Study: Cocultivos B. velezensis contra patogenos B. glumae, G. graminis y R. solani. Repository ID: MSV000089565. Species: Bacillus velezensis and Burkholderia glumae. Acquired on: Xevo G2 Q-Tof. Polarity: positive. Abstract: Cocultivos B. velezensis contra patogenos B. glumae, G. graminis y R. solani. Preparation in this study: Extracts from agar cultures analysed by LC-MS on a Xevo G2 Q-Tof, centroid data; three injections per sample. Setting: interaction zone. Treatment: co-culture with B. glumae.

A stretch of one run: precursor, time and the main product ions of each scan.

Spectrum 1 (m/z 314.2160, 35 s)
233.9078 7
227.8871 5
217.1614 8
210.8877 5
207.1182 8
199.1355 5
177.1480 6
177.0770 5
172.1409 5
164.1187 5
157.1484 5
156.1442 11
155.1342 6
154.1281 29
154.0924 5
152.1097 7
136.1190 8
130.0857 8
126.0950 13
123.0551 8
112.0777 10
110.1089 6
110.0745 24
104.0492 6
100.0791 5
98.1028 11
95.0669 13
94.0690 8
91.0563 7
86.1014 15
84.0837 100
84.0470 15
82.0663 15
72.0836 9
70.0685 46
69.0475 5

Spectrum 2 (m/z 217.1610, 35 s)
154.1310 6
137.1111 3
136.0727 6
134.0489 3
124.1185 2
122.1049 3
121.0780 8
118.0707 3
110.0745 18
109.0805 4
95.0560 5
93.0573 2
93.0490 5
87.0685 2
85.0868 13
84.0848 100
83.0730 4
83.0663 6
82.0685 5
82.0572 3
82.0502 3
70.0684 7
69.0593 2
55.0577 2

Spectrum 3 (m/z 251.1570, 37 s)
195.1183 10
178.1391 10
167.1227 7
125.0751 8
111.0763 6
110.0753 100
98.0642 6
95.0643 8
94.0548 3
93.0481 25
86.1003 4
83.0640 20
82.0553 11
81.0486 11

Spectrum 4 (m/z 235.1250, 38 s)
235.1249 6
217.1133 3
162.1072 12
154.0779 4
149.0752 3
137.0750 3
121.0805 3
121.0435 4
111.0777 8
110.1036 4
110.0752 100
93.0486 19

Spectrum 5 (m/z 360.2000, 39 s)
317.2314 5
297.1685 6
291.0765 4
264.1506 4
263.1522 21
235.1469 7
226.0617 4
205.1787 11
197.0876 4
188.1088 5
168.0786 5
163.1263 5
160.0950 5
156.1452 5
154.0848 4
147.0928 5
142.1251 11
139.0798 6
137.1125 18
136.1170 4
136.1016 9
136.0700 15
135.0959 10
130.0569 5
120.0845 22
116.0743 6
110.0714 14
109.0744 5
103.0585 7
98.0629 18
97.0830 5
94.0699 9
90.9799 11
86.1023 11
84.0512 5
70.0681 100

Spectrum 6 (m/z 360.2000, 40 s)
317.0450 9
263.1556 5
247.1584 4
235.1098 5
231.2280 4
231.1186 8
221.1015 6
217.0993 4
207.1851 10
205.1587 8
202.1373 5
167.1248 5
166.0883 6
165.1013 5
161.1142 8
151.1323 5
147.1004 7
143.1266 5
142.1260 16
137.1069 11
137.0814 5
136.0802 6
126.1029 5
126.0577 6
123.0983 6
121.0877 7
120.0868 21
116.0732 8
110.0750 22
98.0643 23
96.0833 6
86.1003 5
84.0827 5
72.0817 10
71.0688 8
70.0688 100

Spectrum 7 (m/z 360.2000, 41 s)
273.0759 7
264.1455 7
231.1501 6
229.1609 7
219.1224 4
205.1767 15
190.0988 5
189.1458 7
188.1373 4
177.1469 5
172.1159 8
167.0771 4
163.1285 7
160.1183 4
158.1094 4
151.1258 11
147.0953 5
142.1294 31
141.1073 5
137.1095 9
136.1164 4
133.0395 6
123.0947 9
121.0791 4
120.0864 19
111.0953 9
110.0798 8
109.0803 7
105.0693 4
104.0540 7
98.0636 20
97.0791 9
90.9791 10
84.0893 5
72.0848 10
70.0686 100

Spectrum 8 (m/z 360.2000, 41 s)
275.1594 7
263.1440 8
251.1768 8
225.1685 8
202.1146 8
183.1255 6
179.1126 5
164.1065 5
162.0543 7
156.1437 10
151.1266 10
151.0886 6
149.1117 7
147.0808 6
144.0785 8
142.1280 27
136.0825 5
133.0419 7
130.0885 7
124.1142 7
123.0546 8
121.0792 6
120.0863 17
119.0752 5
118.0262 7
116.0721 9
110.0760 15
104.0561 8
103.0570 13
98.0653 8
97.0551 6
95.0619 6
90.9814 7
86.0986 11
71.0726 6
70.0686 100

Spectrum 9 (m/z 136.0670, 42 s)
136.0665 17
120.0410 7
119.0395 100
109.0546 3
94.0436 8
92.0281 49
67.0326 3
65.0172 3

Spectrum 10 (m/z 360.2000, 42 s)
303.1756 6
273.0824 6
263.1500 14
257.1689 6
210.1242 18
205.1704 12
190.1290 11
181.1362 5
180.1133 10
172.1154 9
162.1063 6
156.1443 9
154.0827 5
147.0807 8
144.1208 7
142.1273 33
140.1106 7
138.1350 10
132.0346 8
130.0556 10
126.0574 8
123.0959 16
121.0856 5
120.0858 24
114.0945 7
110.0934 8
110.0747 14
108.0852 8
108.0536 5
103.0602 8
98.0630 25
86.1013 15
72.0838 11
71.0727 6
70.0680 100
68.0541 12

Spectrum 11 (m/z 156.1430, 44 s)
143.0777 16
142.0680 6
138.0706 2
132.0851 8
131.0755 3
130.0690 100
129.0628 2
128.0537 5
119.0399 18
117.0604 18
115.0584 33
103.0566 6
102.0509 3
92.0272 10
91.0589 2
90.0497 2
89.0421 5
84.0865 3
81.0489 13
80.0530 2
77.0424 2
70.0684 8

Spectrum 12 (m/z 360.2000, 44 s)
263.1440 7
253.1485 6
205.1740 6
195.9049 5
192.1588 5
186.0862 7
180.1041 6
174.1113 5
167.0808 4
163.0928 4
154.1285 8
151.0946 6
142.1289 52
140.0673 18
136.1036 8
136.0676 4
134.1003 5
132.0906 4
124.1192 7
120.0860 9
119.0798 6
114.0909 8
112.1147 5
112.0781 7
111.0912 6
105.0767 4
104.0568 8
98.0617 15
97.0794 9
96.0812 9
94.0697 5
91.0575 6
84.0874 7
82.0673 5
71.0730 7
70.0678 100

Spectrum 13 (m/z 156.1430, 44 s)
143.0771 16
142.0692 4
132.0851 8
130.0697 100
128.0565 2
119.0386 11
117.0612 15
115.0584 27
103.0576 6
92.0288 8
90.0469 2
89.0408 6
81.0488 10
70.0674 7

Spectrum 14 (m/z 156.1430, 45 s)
143.0773 18
142.0682 4
132.0873 7
130.0696 100
129.0603 2
128.0543 3
119.0391 23
117.0603 15
116.0680 2
115.0581 24
103.0587 8
102.0498 3
100.0798 3
92.0294 8
91.0574 3
90.0453 2
89.0427 9
81.0481 15
77.0423 3
70.0690 8

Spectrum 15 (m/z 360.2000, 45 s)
263.1524 10
255.2141 6
253.1527 13
235.1238 6
229.1523 10
218.1709 7
172.1178 6
166.0933 7
156.1476 6
154.0735 12
153.1095 7
149.1245 8
146.0633 6
143.1296 10
142.1273 61
140.0737 10
137.1103 8
136.0650 6
134.0812 6
132.0495 5
131.0097 14
130.0553 10
126.0642 9
121.0772 7
120.0848 18
119.0805 13
114.0951 8
110.0758 7
109.0801 11
105.0758 8
98.0631 13
88.0811 6
86.0991 10
84.0459 15
82.0706 12
70.0683 100

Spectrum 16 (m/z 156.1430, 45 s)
143.0771 14
142.0712 11
138.0688 3
132.0835 9
131.0781 2
130.0688 100
129.0609 2
128.0555 3
119.0395 16
117.0612 12
115.0585 41
105.0764 2
103.0576 8
102.0498 3
92.0266 16
90.0521 3
89.0449 7
84.0843 3
81.0486 14
80.0523 2
77.0424 8
70.0678 14

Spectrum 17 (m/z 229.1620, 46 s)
212.1338 9
168.0765 13
164.1357 24
158.0864 25
157.0893 15
156.0890 23
154.0677 10
144.0798 12
141.1074 38
137.0346 9
136.1162 11
135.0661 11
132.0869 16
131.0690 13
130.0688 51
126.0900 25
125.0755 23
124.0845 13
120.0846 49
119.0755 21
118.0681 30
113.1121 32
107.0582 9
103.0582 65
98.0327 17
97.0776 23
96.0843 17
95.0633 16
91.0597 19
91.0526 8
86.0993 22
85.0385 52
84.0476 35
83.0616 17
78.0388 10
70.0697 100

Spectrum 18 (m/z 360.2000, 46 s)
346.2179 5
336.2120 7
286.1366 6
273.1331 5
263.1542 5
255.2974 4
254.1399 9
253.1610 5
236.1682 4
213.1388 6
151.1255 6
151.0929 6
149.0747 5
147.0974 5
142.1266 48
141.0694 6
132.0539 5
131.0582 5
126.0999 5
124.0910 5
121.0784 15
120.0902 17
119.0770 4
118.0709 7
116.0790 7
114.0958 5
105.0721 5
98.0636 29
98.0273 4
97.0730 4
96.0813 5
95.0630 13
86.1012 8
84.0819 5
72.0835 8
70.0695 100

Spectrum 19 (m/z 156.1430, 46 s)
143.0783 16
142.0694 7
140.0561 4
138.0725 3
132.0864 3
131.0772 4
130.0704 100
128.0671 4
128.0524 7
122.1013 4
120.0834 4
119.0381 47
117.0597 23
116.0518 11
115.0580 43
108.0861 4
103.0602 9
100.0816 4
95.0652 5
93.0621 2
92.0274 23
91.0582 9
89.0459 8
87.0730 3
85.0975 3
84.0852 9
82.1030 3
82.0693 16
81.0484 28
80.0534 3
77.0418 7
77.0197 4
70.0689 45
69.0747 3
67.0578 5
58.0315 3

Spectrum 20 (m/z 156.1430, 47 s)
156.1459 6
154.0700 5
143.0775 8
138.1386 4
132.0735 10
131.0757 15
130.0683 100
128.0562 24
128.0114 4
127.0871 5
127.0675 7
127.0567 6
123.0578 5
123.0464 4
119.0390 37
117.0623 20
116.0757 4
115.0589 37
103.0522 4
100.0812 7
98.0988 6
98.0512 4
96.0843 6
94.0680 9
92.0280 18
91.0562 8
84.0837 8
83.0738 6
83.0637 4
82.0695 9
81.0517 42
80.0529 10
77.0392 17
72.0872 6
71.0671 8
70.0693 39

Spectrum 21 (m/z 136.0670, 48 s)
136.0661 15
120.0403 5
119.0394 100
110.0387 4
94.0430 7
92.0278 43
82.0437 3
67.0321 3
65.0165 2

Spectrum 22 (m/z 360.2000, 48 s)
317.1489 4
264.1482 5
263.1457 9
255.2111 3
249.1006 3
245.1635 9
244.0969 4
195.1162 5
192.1393 4
173.0946 7
167.1205 5
166.0851 7
158.0672 4
156.1452 4
154.1237 4
154.0681 3
153.1286 3
144.0849 5
142.1287 46
136.0849 4
133.0328 4
131.0923 5
124.1162 4
120.0830 11
119.0663 3
118.0829 5
118.0707 6
117.0559 5
110.0791 6
109.0656 4
98.0635 6
96.0878 6
86.0997 4
77.0446 6
71.0721 4
70.0683 100

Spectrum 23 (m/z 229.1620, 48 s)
211.1131 12
183.0993 18
181.0818 13
167.0764 13
144.0838 44
143.0804 16
141.1063 70
131.0686 32
128.0683 24
126.0938 16
125.0771 24
123.0950 12
122.0843 13
120.0820 46
114.1139 14
113.1113 100
111.0584 23
108.0862 12
108.0727 20
108.0573 21
107.0536 13
104.0555 15
103.0561 56
98.0538 17
97.0778 12
96.0849 30
91.0566 29
90.0325 14
86.1004 21
85.0430 79
84.0894 13
84.0504 13
81.9586 15
81.0489 15
71.0746 24
70.0699 89

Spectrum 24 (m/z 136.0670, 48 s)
136.0666 15
120.0425 5
119.0391 100
110.0383 2
109.0541 2
94.0442 6
93.0319 2
92.0281 34

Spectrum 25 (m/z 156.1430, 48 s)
143.0770 9
142.0704 6
138.0730 7
136.1097 16
131.0762 24
130.0696 59
129.0623 9
128.0589 16
119.0379 28
117.0601 21
115.0564 20
111.0587 7
109.0778 12
108.0833 12
106.0454 9
103.0578 22
100.0799 10
98.0987 17
98.0669 13
96.0861 12
96.0434 11
95.0645 11
94.0680 6
93.0496 13
92.0559 7
92.0286 9
89.0405 20
85.0438 8
82.0694 30
81.0545 23
80.0489 9
77.0415 34
72.0820 11
70.0692 100
68.0534 10
67.0418 6

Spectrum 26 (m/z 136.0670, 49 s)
136.0663 11
120.0403 5
119.0392 100
110.0398 2
109.0533 3
94.0439 8
93.0321 2
92.0275 42
91.0580 2
82.0437 2
67.0324 3
65.0174 4

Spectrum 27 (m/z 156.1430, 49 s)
152.0613 6
143.0750 5
139.0675 4
136.1275 4
130.0690 84
129.0283 4
126.0557 8
124.0664 4
119.0378 29
117.0633 24
117.0488 5
116.0591 4
115.0586 33
114.0447 7
103.0585 13
102.0500 7
100.0778 13
98.0599 7
96.0824 6
95.0621 13
94.0682 22
92.0286 5
91.0484 4
90.0507 10
89.0414 23
86.0969 4
83.0715 5
83.0634 9
82.0688 42
81.0503 15
81.0434 7
80.0560 8
78.0380 8
77.0407 11
71.0747 15
70.0692 100

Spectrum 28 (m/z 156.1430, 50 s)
143.0637 8
142.0711 11
136.1147 12
130.0695 84
128.0618 7
127.0596 13
119.0337 7
118.0657 11
117.0606 21
116.0575 13
115.0582 26
110.0635 10
108.0866 8
103.0563 16
102.0500 7
100.0805 7
98.0990 17
98.0575 10
96.0823 16
94.0701 15
92.0254 31
90.0478 7
85.0922 10
84.0877 12
84.0551 9
82.0667 22
81.0609 10
81.0463 22
80.0566 16
77.0418 16
72.0871 7
71.0748 9
70.0692 100
68.0660 7
67.0581 13
56.0513 7

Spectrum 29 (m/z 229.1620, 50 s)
181.1050 13
168.0773 38
159.0474 11
158.0811 28
147.0878 20
144.0833 18
143.0756 26
142.1107 34
141.1055 35
137.0753 16
136.0511 20
132.0881 24
130.0687 46
126.0952 13
125.0751 47
124.0749 13
122.0920 14
120.0845 24
117.0564 11
113.1113 100
111.0611 27
108.0600 12
107.0541 12
103.0533 43
98.1011 18
97.0788 13
96.0832 54
91.0684 26
91.0577 66
86.1008 17
85.0427 71
84.0833 15
84.0482 24
83.0627 22
77.0426 13
70.0675 57

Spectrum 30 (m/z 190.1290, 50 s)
178.0895 2
160.0763 2
156.0833 2
146.1027 3
144.0856 3
130.0691 12
129.0649 2
128.0599 3
127.0588 3
120.0825 8
119.0745 50
118.0687 100
117.0745 2
117.0580 3
116.0619 3
107.0539 2
105.0726 4
105.0596 2
104.0543 12
103.0572 15
102.0509 3
93.0688 3
92.0640 5
91.0576 41
90.0517 2
81.0478 3
77.0404 4
